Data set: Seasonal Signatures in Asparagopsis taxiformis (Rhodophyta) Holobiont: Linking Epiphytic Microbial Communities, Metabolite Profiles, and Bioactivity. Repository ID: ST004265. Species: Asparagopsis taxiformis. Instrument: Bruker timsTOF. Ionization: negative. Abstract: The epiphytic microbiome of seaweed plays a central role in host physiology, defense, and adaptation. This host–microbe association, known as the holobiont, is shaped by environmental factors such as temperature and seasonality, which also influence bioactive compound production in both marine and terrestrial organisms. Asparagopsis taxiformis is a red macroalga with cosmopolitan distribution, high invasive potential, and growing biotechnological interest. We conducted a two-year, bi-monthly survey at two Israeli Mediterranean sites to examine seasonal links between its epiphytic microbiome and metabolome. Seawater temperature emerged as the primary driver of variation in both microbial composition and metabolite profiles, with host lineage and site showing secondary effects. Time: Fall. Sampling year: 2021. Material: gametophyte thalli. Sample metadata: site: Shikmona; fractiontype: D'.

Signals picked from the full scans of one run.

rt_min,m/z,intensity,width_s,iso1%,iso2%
6.05,193.0849,1.2e3,6,-,-
6.07,716.5265,3.1e3,19,-,-
6.07,484.7523,2.7e3,18,-,-
6.07,482.7535,2.6e3,13,-,-
6.07,474.7488,2.6e3,22,-,-
6.07,476.7441,2.4e3,10,-,-
6.07,516.7788,2.0e3,24,-,-
6.07,416.6643,1.7e3,36,-,-
6.10,420.7160,6.3e3,9,-,-
6.10,610.5678,5.8e3,9,-,-
6.10,272.8813,4.4e3,10,-,-
6.10,490.7586,3.9e3,10,-,-
6.10,227.1289,3.6e3,7,-,-
6.10,714.5291,3.5e3,20,-,-
6.10,712.5311,3.2e3,19,-,-
6.10,270.8840,3.1e3,7,-,-
6.10,428.7406,3.1e3,13,-,-
6.10,430.7370,2.8e3,7,-,-
6.10,250.7535,2.7e3,18,-,-
6.10,468.7576,2.1e3,20,-,-
6.10,486.7533,1.7e3,16,-,-
6.10,514.7803,1.6e3,15,-,-
6.13,630.5897,6.7e3,19,-,-
6.13,570.6875,6.1e3,9,-,-
6.13,606.5723,5.6e3,13,-,-
6.13,648.5999,5.4e3,34,-,-
6.13,572.6871,4.2e3,11,-,-
6.13,628.5914,3.9e3,19,-,-
6.13,236.9052,2.2e3,11,-,-
6.13,596.6692,1.5e3,18,-,-
6.16,300.9178,4.6e3,11,-,-
6.16,194.0823,4.2e3,8,-,-
6.16,206.9302,3.5e3,8,-,-
6.16,208.9278,3.3e3,9,-,-
6.16,355.2308,2.2e3,15,-,-
6.16,622.6033,2.2e3,9,-,-
6.16,542.6941,2.1e3,9,-,-
6.16,620.6034,2.0e3,11,-,-
6.16,342.7483,1.6e3,47,-,-
6.19,558.6092,7.1e3,9,-,-
6.19,364.7310,6.9e3,9,-,-
6.19,414.7685,6.1e3,9,-,-
6.19,442.7635,5.3e3,9,-,-
6.19,436.7700,5.3e3,9,-,-
6.19,320.8246,4.8e3,11,-,-
6.19,604.5967,4.7e3,11,-,-
6.19,141.0170,4.0e3,24,-,-
6.19,259.1915,3.8e3,30,-,-
6.19,600.6022,3.6e3,13,-,-
6.19,220.9101,3.5e3,10,-,-
6.19,522.8074,3.2e3,16,-,-
6.19,566.6776,2.8e3,23,-,-
6.19,118.9268,2.6e3,21,-,-
6.19,546.7458,2.5e3,9,-,-
6.19,358.8421,2.4e3,11,-,-
6.19,234.9068,2.3e3,11,-,-
6.19,668.5793,2.0e3,11,-,-
6.19,684.5084,1.9e3,9,-,-
6.19,638.5971,1.5e3,21,-,-
6.19,564.6791,1.4e3,14,-,-
6.19,422.8278,1.2e3,13,-,-
6.23,602.5985,6.0e3,11,-,-
6.23,408.7751,5.0e3,9,-,-
6.23,114.9341,4.8e3,13,-,-
6.23,206.1551,4.4e3,10,-,-
6.23,296.7600,4.2e3,86,-,-
6.23,664.6127,4.1e3,9,-,-
6.23,510.6646,3.7e3,9,-,-
6.23,340.7503,3.5e3,44,-,-
6.23,666.6118,3.4e3,9,-,-
6.23,512.6646,2.9e3,7,-,-
6.23,524.8052,2.7e3,19,-,-
6.23,158.9393,2.4e3,14,-,-
6.23,350.8338,2.2e3,11,-,-
6.26,244.8282,7.1e3,11,-,-
6.26,594.6921,5.0e3,10,-,-
6.26,587.7022,4.7e3,10,-,-
6.26,284.8593,3.6e3,14,-,-
6.26,242.8301,3.4e3,14,-,-
6.26,246.8259,3.3e3,14,-,-
6.26,758.6190,2.6e3,7,-,-
6.26,698.5341,2.3e3,11,-,-
6.26,700.5304,2.1e3,12,-,-
6.26,640.5972,2.1e3,18,-,-
6.26,282.8613,1.6e3,14,-,-
6.26,412.6848,1.3e3,11,-,-
6.29,632.5875,6.7e3,19,-,-
6.29,292.1924,5.0e3,8,-,-
6.29,634.5872,4.4e3,19,-,-
6.29,586.6994,3.7e3,10,-,-
6.29,352.2141,3.5e3,6,-,-
6.29,642.5575,3.3e3,6,-,-
6.29,386.9277,2.6e3,7,-,-
6.29,790.5632,2.2e3,8,-,-
6.29,636.5879,1.8e3,16,-,-
6.29,312.9147,1.8e3,60,-,-
6.29,286.8575,1.8e3,13,-,-
6.29,706.6641,1.2e3,8,-,-
6.32,602.6994,7.0e3,8,-,-
6.32,542.7308,6.8e3,8,-,-
6.32,506.6597,6.7e3,11,-,-
6.32,508.6581,6.7e3,13,-,-
6.32,760.5355,6.4e3,8,-,-
6.32,626.4951,4.8e3,9,-,-
6.32,540.7318,4.8e3,9,-,-
6.32,544.7287,4.6e3,7,-,-
6.32,788.5663,3.1e3,11,-,-
6.32,644.5550,2.8e3,6,-,-
6.32,620.6594,2.8e3,13,-,-
6.32,596.7030,2.6e3,10,-,-
6.32,786.5681,2.5e3,10,-,-
6.32,582.6909,2.5e3,11,-,-
6.32,670.6409,2.3e3,6,-,-
6.32,580.6969,2.3e3,13,-,-
6.32,504.6616,2.3e3,9,-,-
6.32,373.2420,2.3e3,9,-,-
6.32,620.5005,2.2e3,8,-,-
6.32,269.2127,2.1e3,12,-,-
6.32,311.2226,2.1e3,10,-,-
6.32,518.7755,1.8e3,7,-,-
6.34,624.4976,6.1e3,8,-,-
6.34,836.4472,5.1e3,6,-,-
6.34,834.4493,4.6e3,7,-,-
6.34,622.4995,4.4e3,9,-,-
6.34,732.5561,4.1e3,9,-,-
6.34,418.6612,3.8e3,43,-,-
6.34,211.0875,3.2e3,6,-,-
6.34,832.4506,2.9e3,5,-,-
6.34,838.4457,2.3e3,8,-,-
6.34,776.5290,2.3e3,4,-,-
6.34,140.9378,1.7e3,10,-,-
6.34,628.4926,1.7e3,5,-,-
6.34,284.7409,1.6e3,54,-,-
6.36,223.0285,6.6e3,7,-,-
6.36,730.5588,4.7e3,9,-,-
6.36,728.5612,3.1e3,7,-,-
6.36,774.5311,3.0e3,5,-,-
6.36,239.0597,2.7e3,5,-,-
6.36,494.6729,2.5e3,45,-,-
6.36,648.6361,1.9e3,5,-,-
6.36,608.6887,1.8e3,15,-,-
6.36,734.5558,1.8e3,18,-,-
6.36,726.5620,1.7e3,4,-,-
6.37,610.6881,1.8e3,13,-,-
6.37,496.6714,1.8e3,40,-,-
6.37,422.6567,1.6e3,33,-,-
6.37,162.9601,1.4e3,51,-,-
6.37,460.7353,1.4e3,10,-,-
6.37,164.8992,1.2e3,11,-,-
6.39,360.9568,5.8e3,8,-,-
6.39,362.9546,5.5e3,8,-,-
6.39,602.7139,4.4e3,10,-,-
6.39,710.4988,2.9e3,8,-,-
6.39,712.4966,2.8e3,5,-,-
6.39,708.4995,2.3e3,4,-,-
6.39,359.2265,2.2e3,16,-,-
6.39,540.6623,1.9e3,16,-,-
6.39,612.6988,1.8e3,9,-,-
6.39,418.8317,1.6e3,27,-,-
6.39,684.9510,1.5e3,21,-,-
6.41,604.7109,2.9e3,18,-,-
6.41,294.9039,2.7e3,73,-,-
6.41,391.2968,1.3e3,4,-,-
6.43,676.6125,7.1e3,6,-,-
6.43,682.6065,5.8e3,6,-,-
6.43,426.8490,3.8e3,6,-,-
6.43,412.7502,2.3e3,12,-,-
6.43,492.6751,2.1e3,40,-,-
6.43,414.7472,1.9e3,20,-,-
6.43,824.6094,1.6e3,5,-,-
6.43,684.5174,1.3e3,5,-,-
6.45,666.5078,2.5e3,6,-,-
6.45,334.8961,2.4e3,89,-,-
6.45,354.9009,2.3e3,9,-,-
6.45,420.8312,1.9e3,31,-,-
6.45,140.9784,1.9e3,80,-,-
6.45,764.8713,1.6e3,13,-,-
6.45,136.8916,1.3e3,11,-,-
6.47,286.9695,5.5e3,13,-,-
6.47,718.5192,3.2e3,8,-,-
6.47,730.5075,3.0e3,6,-,-
6.47,616.6501,1.7e3,7,-,-
6.47,372.8939,1.6e3,10,-,-
6.49,292.8141,7.0e3,11,-,-
6.49,704.6490,3.8e3,9,-,-
6.49,276.7995,3.7e3,86,-,-
6.49,432.7748,2.8e3,11,-,-
6.49,434.7728,2.8e3,12,-,-
6.49,702.6493,2.8e3,8,-,-
6.49,706.6471,2.7e3,11,-,-
6.49,676.5516,2.1e3,7,-,-
6.49,618.6465,1.5e3,8,-,-
6.49,374.8919,1.2e3,10,-,-
6.52,766.5069,2.3e3,6,-,-
6.52,764.5450,2.2e3,7,-,-
6.52,776.4957,2.0e3,5,-,-
6.52,572.6866,1.8e3,8,-,-
6.52,764.4285,1.8e3,5,-,-
6.52,622.6030,1.7e3,11,-,-
6.52,858.5514,1.6e3,6,-,-
